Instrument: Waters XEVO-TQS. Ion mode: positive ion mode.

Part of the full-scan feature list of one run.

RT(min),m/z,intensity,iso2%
0.32,143.071,4.3e6,-
0.47,211.751,4.2e6,-
0.47,252.525,4.0e6,-
0.47,176.547,3.8e6,-
0.47,141.406,3.8e6,-
0.47,361.787,3.6e6,-
0.53,161.569,3.8e6,-
0.53,165.665,3.6e6,-
0.58,141.214,4.5e6,-
0.58,60.116,4.2e6,-
0.58,210.023,3.5e6,-
0.63,118.043,4.5e6,-
0.63,121.884,4.1e6,-
0.63,161.697,4.0e6,-
0.69,195.749,4.1e6,-
0.69,209.767,4.0e6,-
0.74,172.706,4.6e6,-
0.74,173.154,4.1e6,-
0.79,158.689,4.4e6,-
0.79,165.089,4.4e6,-
0.79,142.878,4.0e6,-
0.84,225.577,4.3e6,-
0.84,336.888,4.1e6,-
0.84,150.111,3.6e6,-
0.84,177.187,3.5e6,-
0.90,228.906,4.6e6,-
0.95,310.196,4.6e6,-
0.95,195.877,4.5e6,-
0.95,161.889,4.3e6,-
0.95,209.895,4.1e6,-
0.95,155.936,3.7e6,-
0.95,336.760,3.6e6,-
0.95,186.596,3.5e6,-
1.00,55.763,3.8e6,-
1.00,156.768,3.7e6,-
1.00,309.556,3.3e6,-
1.05,142.814,3.8e6,-
1.05,242.987,3.6e6,-
1.05,161.825,3.6e6,-
1.11,149.855,3.6e6,-
1.16,196.069,4.6e6,-
1.16,177.123,4.1e6,-
1.27,195.685,4.0e6,-
1.32,122.204,4.3e6,-
1.32,181.411,4.0e6,-
1.32,143.007,3.8e6,-
1.37,56.211,4.6e6,-
1.42,367.996,4.6e6,-
1.42,185.124,4.6e6,-
1.42,216.616,4.3e6,-
1.42,165.153,3.6e6,-
1.48,60.052,4.5e6,-
1.48,165.793,4.3e6,-
1.48,345.657,4.2e6,-
1.48,173.090,4.2e6,-
1.48,162.145,4.2e6,-
1.48,97.561,4.0e6,-
1.48,364.027,3.9e6,-
1.48,363.835,3.8e6,-
1.48,367.868,3.8e6,-
1.48,361.723,3.6e6,-
1.53,346.169,4.4e6,-
1.53,216.744,4.3e6,-
1.53,334.199,4.3e6,-
1.53,364.091,3.6e6,-
1.53,278.960,3.6e6,-
1.58,422.083,4.5e6,-
1.58,55.827,4.4e6,-
1.58,300.915,4.1e6,-
1.58,363.643,3.8e6,-
1.63,185.188,4.6e6,-
1.63,334.135,4.5e6,-
1.63,165.986,4.3e6,-
1.63,368.188,4.1e6,-
1.63,361.979,3.8e6,-
1.63,361.659,3.8e6,-
1.69,216.680,4.6e6,-
1.69,336.952,4.4e6,-
1.69,173.026,4.4e6,-
1.69,172.706,4.3e6,-
1.69,331.575,4.0e6,-
1.69,216.808,3.8e6,-
1.74,421.763,4.5e6,-
1.74,268.911,4.3e6,-
1.74,421.827,4.2e6,-
1.74,334.391,3.8e6,-
1.79,279.152,4.0e6,-
1.79,305.332,4.0e6,-
1.79,297.843,4.0e6,-
1.85,421.955,4.4e6,-
1.85,421.635,3.8e6,-
1.85,301.043,3.6e6,-
2.00,336.888,2.5e6,-
2.06,268.783,2.1e6,-
2.16,384.766,1.6e6,-
2.21,163.745,2.4e6,-
2.21,395.391,1.8e6,-
2.27,336.568,1.3e6,-
2.32,179.363,3.4e6,-
2.32,59.988,1.7e6,-
2.37,395.007,2.8e6,-
2.37,394.623,2.4e6,-
2.37,395.263,2.2e6,-
2.37,336.632,1.9e6,-
2.37,97.625,1.8e6,-
2.43,297.458,1.8e6,-
2.43,216.040,1.8e6,-
2.43,180.067,1.5e6,-
2.48,162.209,3.3e6,-
2.48,394.943,2.9e6,-
2.48,179.875,1.9e6,-
2.48,337.208,1.9e6,-
2.48,146.911,1.5e6,-
2.48,394.559,1.5e6,-
2.53,178.467,3.8e6,-
2.58,162.273,2.6e6,-
2.58,140.638,2.0e6,-
2.58,215.976,2.0e6,-
2.58,279.344,1.9e6,-
2.64,161.569,4.0e6,-
2.64,164.001,3.5e6,-
2.64,164.065,3.4e6,-
2.64,163.937,2.7e6,-
2.64,146.783,1.7e6,-
2.69,119.259,4.2e6,-
2.69,394.815,2.3e6,-
2.69,267.951,2.3e6,-
2.69,182.884,2.1e6,-
2.69,155.168,2.0e6,-
2.74,118.747,4.3e6,-
2.74,278.640,3.3e6,-
2.74,118.619,3.0e6,-
2.74,119.323,2.9e6,-
2.74,267.567,2.8e6,-
2.74,154.720,2.7e6,-
2.74,267.887,2.5e6,-
2.74,267.503,2.5e6,-
2.74,270.127,2.5e6,-
2.74,161.441,2.4e6,-
2.74,251.629,1.9e6,-
2.74,146.847,1.9e6,-
2.74,180.003,1.7e6,-
2.74,218.088,1.5e6,-
2.79,161.505,3.9e6,-
2.79,118.811,3.9e6,-
2.79,163.809,3.6e6,-
2.79,278.576,3.3e6,-
2.79,267.823,3.3e6,-
2.79,155.040,2.7e6,-
2.79,269.743,2.7e6,-
2.79,339.064,2.7e6,-
2.79,145.183,2.6e6,-
2.79,163.873,2.6e6,-
2.79,164.129,2.6e6,-
2.79,268.079,2.5e6,-
2.79,163.553,2.5e6,-
2.79,158.625,2.4e6,-
2.79,269.999,2.4e6,-
2.79,163.681,2.4e6,-
2.79,159.137,2.3e6,-
2.79,267.631,2.2e6,-
2.79,164.513,2.2e6,-
2.79,297.523,2.2e6,-
2.79,195.877,2.0e6,-
2.79,315.765,2.0e6,-
2.79,269.807,2.0e6,-
2.79,147.103,2.0e6,-
2.79,269.871,1.9e6,-
2.85,118.683,4.0e6,-
2.85,184.164,3.7e6,-
2.85,144.543,3.3e6,-
2.85,297.715,2.9e6,-
2.85,201.702,2.9e6,-
2.85,123.740,2.8e6,-
2.85,123.676,2.8e6,-
2.85,269.679,2.6e6,-
2.85,269.935,2.6e6,-
2.85,158.304,2.6e6,-
2.85,269.551,2.5e6,-
2.85,140.958,2.5e6,-
2.85,267.759,2.2e6,-
2.85,157.408,2.0e6,-
2.85,202.790,1.9e6,-
2.85,195.813,1.8e6,-
2.85,316.021,1.7e6,-
2.85,257.005,1.5e6,-
2.90,144.991,4.5e6,-
2.90,199.398,4.5e6,-
2.90,164.769,4.2e6,-
2.90,144.927,4.2e6,-
2.90,164.577,4.1e6,-
2.90,263.150,4.0e6,-
2.90,141.598,3.9e6,-
2.90,123.932,3.7e6,-
2.90,201.766,3.6e6,-
2.90,202.214,3.2e6,-
2.90,338.808,3.2e6,-
2.90,202.278,3.0e6,-
2.90,158.817,3.0e6,-
2.90,159.009,2.8e6,-
2.90,297.395,2.7e6,-
2.90,339.000,2.6e6,-
2.90,140.894,2.5e6,-
2.90,180.387,2.5e6,-
2.90,159.585,2.5e6,-
2.90,280.816,2.5e6,-
2.90,202.918,2.4e6,-
2.90,158.497,2.3e6,-
2.90,203.046,2.3e6,-
2.90,158.561,2.3e6,-
2.90,202.662,2.2e6,-
2.90,154.592,2.2e6,-
2.90,175.267,2.2e6,-
2.90,338.552,2.1e6,-
2.90,123.612,2.1e6,-
2.90,181.539,2.1e6,-
2.90,142.238,2.0e6,-
2.90,298.163,1.9e6,-
2.90,252.781,1.9e6,-
2.90,176.803,1.9e6,-
2.90,166.818,1.8e6,-
2.90,155.872,1.8e6,-
2.90,140.702,1.7e6,-
2.90,268.975,1.7e6,-
2.90,161.057,1.7e6,-
2.95,164.705,4.6e6,-
2.95,202.086,4.6e6,-
2.95,164.897,4.5e6,-
2.95,263.214,4.5e6,-
2.95,201.254,4.5e6,-
2.95,201.894,4.5e6,-
2.95,128.861,4.5e6,-
2.95,202.022,4.4e6,-
2.95,128.669,4.3e6,-
2.95,160.097,4.3e6,-
2.95,344.825,4.1e6,-
2.95,183.972,4.1e6,-
2.95,184.036,4.0e6,-
2.95,201.958,3.9e6,-
2.95,183.844,3.9e6,-
2.95,142.174,3.8e6,-
2.95,159.969,3.7e6,-
2.95,164.641,3.6e6,-
2.95,165.217,3.6e6,-
2.95,159.905,3.6e6,-
2.95,338.936,3.5e6,-
2.95,183.716,3.5e6,-
2.95,124.188,3.4e6,-
2.95,344.697,3.4e6,-
2.95,175.139,3.3e6,-
2.95,298.099,3.3e6,-
2.95,159.649,3.3e6,-
2.95,183.780,3.2e6,-
2.95,175.203,3.2e6,-
2.95,345.081,3.2e6,-
2.95,344.761,3.2e6,-
2.95,262.382,3.1e6,-
2.95,202.342,3.1e6,-
2.95,338.680,3.0e6,-
2.95,184.932,3.0e6,-
2.95,160.161,3.0e6,-
2.95,297.587,3.0e6,-
2.95,165.281,2.9e6,-
2.95,344.633,2.9e6,-
2.95,183.652,2.9e6,-
2.95,141.022,2.8e6,-
2.95,124.252,2.8e6,-
2.95,345.017,2.7e6,-
2.95,159.521,2.7e6,-
2.95,141.086,2.6e6,-
2.95,140.382,2.4e6,-
2.95,360.699,2.4e6,-
2.95,158.945,2.4e6,-
2.95,154.848,2.4e6,-
2.95,183.588,2.3e6,-
2.95,176.931,2.3e6,-
2.95,253.037,2.2e6,-
2.95,202.982,2.1e6,-
2.95,344.377,2.1e6,-
2.95,177.059,2.0e6,-
2.95,184.676,2.0e6,-
2.95,144.415,1.8e6,-
2.95,182.820,1.8e6,-
2.95,124.316,1.7e6,-
2.95,210.855,1.6e6,-
2.95,358.714,1.6e6,-
2.95,184.612,1.4e6,-
3.01,174.947,4.6e6,-
3.01,200.486,4.5e6,-
3.01,159.777,4.3e6,-
3.01,183.908,4.3e6,-
3.01,174.499,4.3e6,-
3.01,338.744,4.2e6,-
3.01,344.953,4.1e6,-
3.01,174.755,4.0e6,-
3.01,159.841,4.0e6,-
3.01,174.627,3.9e6,-
3.01,175.075,3.9e6,-
3.01,344.889,3.9e6,-
3.01,160.033,3.8e6,-
3.01,202.150,3.8e6,-
3.01,200.422,3.8e6,-
3.01,344.569,3.8e6,-
3.01,297.779,3.5e6,-
3.01,184.100,3.5e6,-
3.01,184.228,3.3e6,-
3.01,158.881,3.2e6,-
3.01,338.616,3.1e6,-
3.01,174.563,3.0e6,-
3.01,159.713,3.0e6,-
3.01,123.804,2.8e6,-
3.01,124.060,2.8e6,-
3.01,158.753,2.8e6,-
3.01,184.996,2.7e6,-
3.01,263.278,2.7e6,-
3.01,217.896,2.6e6,-
3.01,176.867,2.5e6,-
3.01,344.441,2.5e6,-
3.01,201.638,2.3e6,-
3.01,141.470,2.3e6,-
3.01,143.711,2.3e6,-
3.01,218.920,2.2e6,-
3.01,183.268,2.0e6,-
3.01,216.872,2.0e6,-
3.01,281.008,1.9e6,-
3.01,216.744,1.8e6,-
3.06,128.605,4.5e6,-
3.06,128.541,4.4e6,-
3.06,129.181,3.7e6,-
3.06,194.085,3.0e6,-
3.06,280.880,2.5e6,-
3.06,193.765,2.3e6,-
3.06,358.842,2.0e6,-
3.11,128.477,3.4e6,-
3.11,279.280,1.5e6,-
3.16,252.845,1.9e6,-
3.16,252.525,1.3e6,-
3.16,305.076,1.2e6,-
3.22,250.668,2.0e6,-
3.27,250.732,1.7e6,-
3.27,303.667,1.5e6,-
3.27,162.273,1.4e6,-
3.27,253.165,1.4e6,-
3.27,358.586,1.3e6,-
3.32,269.807,2.1e6,-
3.32,270.191,1.7e6,-
3.32,359.163,1.2e6,-
3.32,270.255,1.2e6,-
3.37,267.439,1.9e6,-
3.37,250.860,1.5e6,-
3.37,361.467,1.4e6,-
3.37,336.696,1.3e6,-
3.43,268.015,2.7e6,-
3.43,267.887,2.4e6,-
3.43,252.717,2.1e6,-
3.43,366.972,2.0e6,-
3.43,252.397,1.7e6,-
3.43,422.339,1.6e6,-
3.43,358.971,1.6e6,-
3.43,251.181,1.2e6,-
3.43,422.531,8.9e5,-
3.48,331.639,2.9e6,-
3.48,421.891,2.5e6,-
3.48,267.951,2.4e6,-
3.48,367.036,2.1e6,-
3.48,268.143,1.9e6,-
3.48,252.909,1.7e6,-
3.48,183.140,1.7e6,-
3.48,150.175,1.5e6,-
3.48,421.571,1.4e6,-
3.48,267.375,1.2e6,-
3.48,304.819,1.2e6,-
3.53,361.403,1.6e6,-
3.53,252.973,1.3e6,-
3.59,267.567,2.4e6,-
3.59,394.879,2.4e6,-
3.59,303.731,2.4e6,-
3.59,361.339,1.8e6,-
3.59,367.292,1.4e6,-
3.59,336.952,1.3e6,-
3.64,421.827,3.0e6,-
3.64,269.615,2.4e6,-
3.64,250.476,2.1e6,-
3.64,421.635,1.9e6,-
3.64,123.612,1.5e6,-
3.64,366.523,1.2e6,-
3.64,250.412,1.1e6,-
3.64,492.940,1.1e6,-
3.64,269.359,9.2e5,-
3.64,268.975,8.0e5,-
3.69,422.147,2.2e6,-
3.69,269.423,2.1e6,-
3.69,269.935,2.1e6,-
3.69,394.559,1.9e6,-
3.69,395.455,1.1e6,-
3.69,304.691,8.6e5,-
3.74,395.199,3.2e6,-
3.74,421.763,2.4e6,-
3.74,395.263,2.2e6,-
3.74,395.711,9.9e5,-
